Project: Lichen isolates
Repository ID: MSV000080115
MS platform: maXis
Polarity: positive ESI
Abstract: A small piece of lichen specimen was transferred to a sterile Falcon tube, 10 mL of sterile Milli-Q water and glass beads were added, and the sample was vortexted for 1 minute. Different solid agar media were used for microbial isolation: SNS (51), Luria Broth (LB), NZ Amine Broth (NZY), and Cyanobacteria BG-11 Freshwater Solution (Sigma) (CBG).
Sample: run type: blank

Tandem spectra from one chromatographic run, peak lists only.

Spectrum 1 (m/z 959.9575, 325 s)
(959.9682 100%), (850.7530 11%), (888.4668 10%), (791.1579 9%), (814.4988 9%), (801.4922 8%), (636.6746 7%), (378.8616 7%), (657.8091 7%), (129.0536 7%),
(951.5856 6%), (958.0014 5%)

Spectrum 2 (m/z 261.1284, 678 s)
(261.1315 100%), (259.1295 24%), (95.0546 9%), (250.8546 8%), (258.8842 8%), (225.9375 8%), (208.9159 8%), (234.9498 7%), (156.8932 7%), (216.9606 7%),
(219.8875 7%), (258.9223 7%), (259.2458 6%), (240.9303 6%), (238.1026 5%)

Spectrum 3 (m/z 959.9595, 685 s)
(959.9690 100%), (615.5339 10%), (871.7167 9%), (221.1408 7%), (265.9611 7%), (852.6634 7%), (748.6487 6%), (752.0889 6%), (913.0765 6%), (585.8098 6%),
(827.8099 6%), (907.0662 6%), (287.0256 6%), (652.6833 6%), (775.7594 5%), (855.6242 5%), (957.9446 5%)

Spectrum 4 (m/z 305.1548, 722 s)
(305.1586 100%), (263.9028 14%), (269.1189 11%), (226.8841 8%), (154.9523 7%), (238.8251 7%), (303.1966 7%), (228.8821 7%), (288.1429 7%), (303.2278 7%),
(256.8673 7%), (243.1849 6%), (244.9977 6%), (303.1399 5%)

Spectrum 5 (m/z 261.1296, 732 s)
(261.1309 100%), (78.9096 7%), (194.9854 6%), (207.1392 6%), (227.8865 6%), (204.9770 5%), (232.9621 5%), (195.9064 5%), (227.0370 5%), (219.2094 5%),
(175.9368 4%), (184.1106 4%)

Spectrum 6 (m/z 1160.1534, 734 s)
(239.1620 100%), (943.9959 18%), (944.9685 15%), (240.1653 14%), (241.1640 9%), (175.1008 8%), (840.7441 8%), (66.9045 7%), (871.4737 6%), (333.8462 6%),
(330.2882 6%), (257.1767 6%), (276.1348 6%), (686.7314 6%), (855.6993 6%), (239.0619 6%), (655.9922 5%), (835.1038 5%), (189.0912 5%)

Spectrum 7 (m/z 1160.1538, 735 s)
(239.1605 100%), (943.9813 25%), (240.1612 15%), (945.0047 11%), (301.1169 9%), (1023.1188 9%), (241.1681 8%), (685.0367 8%), (659.6160 7%), (380.1558 7%),
(614.7235 7%), (945.1306 7%), (978.1746 7%), (463.7250 6%), (948.9158 6%), (1156.7332 6%)

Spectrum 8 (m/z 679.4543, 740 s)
(679.4602 100%), (193.1135 9%), (584.7645 9%), (459.2488 8%), (587.7765 7%), (558.5316 7%), (661.2636 7%), (405.0253 7%), (625.0709 6%), (389.0555 6%),
(627.9903 6%), (158.9642 6%), (299.2585 6%)

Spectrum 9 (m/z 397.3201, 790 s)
(397.3257 100%), (173.0801 9%), (342.3182 9%), (289.9411 8%), (395.0973 8%), (175.9711 8%), (140.1441 7%), (149.9515 7%), (336.8534 7%), (349.8605 7%),
(379.3152 7%), (161.0439 6%), (167.0059 6%), (299.0039 6%), (335.2961 6%), (377.2129 6%), (307.8689 6%), (395.1986 5%), (258.8905 5%)

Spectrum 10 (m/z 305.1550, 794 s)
(305.1564 100%), (303.1398 18%), (179.9033 10%), (241.1546 9%), (147.1209 9%), (239.1700 9%), (190.8720 8%), (263.8945 8%), (215.8690 7%), (297.0992 7%),
(135.0895 7%), (249.1918 7%), (298.7737 6%), (214.8904 6%), (150.9404 6%)

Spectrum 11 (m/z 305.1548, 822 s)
(305.1572 100%), (281.9066 7%), (303.1602 6%), (161.0232 6%), (302.9888 6%), (302.0576 6%), (262.2286 5%), (302.2375 5%), (190.8829 5%), (280.8682 5%),
(255.8890 4%)

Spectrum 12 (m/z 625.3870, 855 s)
(625.3920 100%), (508.1817 9%), (144.9608 9%), (288.9509 8%), (451.2866 8%), (622.0247 8%), (622.4417 8%), (483.2964 8%), (298.2851 7%), (392.2224 7%),
(614.2360 7%), (337.1493 7%), (567.9697 7%), (579.4012 7%), (583.9229 7%), (339.7380 7%), (375.2015 7%), (147.1204 6%), (593.8920 6%), (252.8416 6%),
(443.3811 6%), (460.0215 6%), (485.8376 6%), (514.3201 6%)
